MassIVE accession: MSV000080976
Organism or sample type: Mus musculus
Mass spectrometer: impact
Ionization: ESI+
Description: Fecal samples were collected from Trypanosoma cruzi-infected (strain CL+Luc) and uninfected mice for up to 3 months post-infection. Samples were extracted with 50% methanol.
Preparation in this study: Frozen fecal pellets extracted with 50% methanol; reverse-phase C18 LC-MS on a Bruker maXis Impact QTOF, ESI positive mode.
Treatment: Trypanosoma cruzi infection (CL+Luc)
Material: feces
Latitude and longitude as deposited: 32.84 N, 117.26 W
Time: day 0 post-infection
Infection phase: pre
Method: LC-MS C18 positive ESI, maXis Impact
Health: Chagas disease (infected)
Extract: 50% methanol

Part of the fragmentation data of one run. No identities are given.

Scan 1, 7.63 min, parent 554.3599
117.0971 <4>,
142.9401 <2>,
175.1371 <3>,
518.3386 <2>,
525.3478 <5>,
525.8552 <3>,
526.3643 <2>,
551.3624 <2>,
554.3557 <100>

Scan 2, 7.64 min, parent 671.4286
103.0818 <4>,
131.0739 <17>,
175.1358 <3>,
189.1142 <2>,
635.4182 <21>,
635.9203 <10>,
636.4285 <7>,
636.9213 <3>,
671.4277 <100>

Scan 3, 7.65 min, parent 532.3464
223.1273 <9>,
496.3347 <56>,
496.8357 <37>,
532.3420 <100>

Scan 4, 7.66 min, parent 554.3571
115.0823 <2>,
117.0965 <2>,
131.0762 <2>,
175.1388 <3>,
331.2125 <1>,
389.2151 <1>,
447.2589 <2>,
505.3080 <1>,
506.3054 <1>,
519.3548 <1>,
525.3556 <7>,
525.8561 <2>,
526.3589 <2>,
554.3569 <100>

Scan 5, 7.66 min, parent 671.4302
103.0825 <3>,
117.0949 <4>,
131.0739 <15>,
635.4163 <12>,
635.9219 <8>,
669.4324 <3>,
671.4301 <100>

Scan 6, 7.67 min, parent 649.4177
103.0830 <4>,
117.0952 <3>,
131.0745 <18>,
175.1372 <3>,
233.1826 <2>,
613.4067 <22>,
613.9081 <17>,
614.4073 <4>,
615.4172 <2>,
646.4252 <2>,
646.4687 <3>,
647.4094 <4>,
647.4530 <6>,
649.4169 <100>

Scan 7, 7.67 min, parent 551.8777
117.0602 <60>,
255.1696 <39>,
331.1786 <49>,
389.2163 <69>,
389.2527 <45>,
447.2556 <71>,
525.3563 <99>,
525.8559 <100>

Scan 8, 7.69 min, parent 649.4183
117.0962 <6>,
131.0757 <10>,
132.0781 <2>,
233.1780 <2>,
613.4036 <9>,
613.9096 <6>,
614.4058 <4>,
646.0685 <3>,
646.4583 <2>,
647.3765 <3>,
649.4156 <100>

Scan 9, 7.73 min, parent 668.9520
103.0454 <33>,
108.0915 <36>,
117.0977 <67>,
131.0753 <40>,
175.1384 <50>,
233.1781 <54>,
331.2109 <20>,
348.2897 <20>,
507.2767 <26>,
565.3171 <36>,
635.9206 <20>,
642.4263 <39>,
665.4492 <100>,
665.9440 <46>

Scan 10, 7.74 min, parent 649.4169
103.0431 <1>,
117.0960 <4>,
175.1389 <3>,
233.1775 <2>,
347.1680 <1>,
389.2546 <1>,
405.2101 <2>,
463.2493 <1>,
613.4028 <1>,
620.4078 <2>,
620.9214 <2>,
621.4111 <1>,
637.3835 <1>,
649.4166 <100>

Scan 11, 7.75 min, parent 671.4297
99.0845 <1>,
103.0439 <2>,
117.0957 <5>,
157.1048 <2>,
175.1384 <3>,
233.1777 <3>,
235.1237 <2>,
313.2044 <2>,
348.2906 <1>,
507.2758 <2>,
565.3178 <2>,
642.4246 <3>,
642.9304 <2>,
671.4295 <100>

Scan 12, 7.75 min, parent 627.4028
99.0864 <2>,
103.0425 <1>,
117.0948 <4>,
131.0748 <2>,
175.1371 <3>,
205.1117 <1>,
303.1478 <1>,
361.1853 <1>,
389.2519 <1>,
419.2270 <1>,
535.3070 <1>,
593.3611 <1>,
598.3961 <1>,
627.4029 <100>
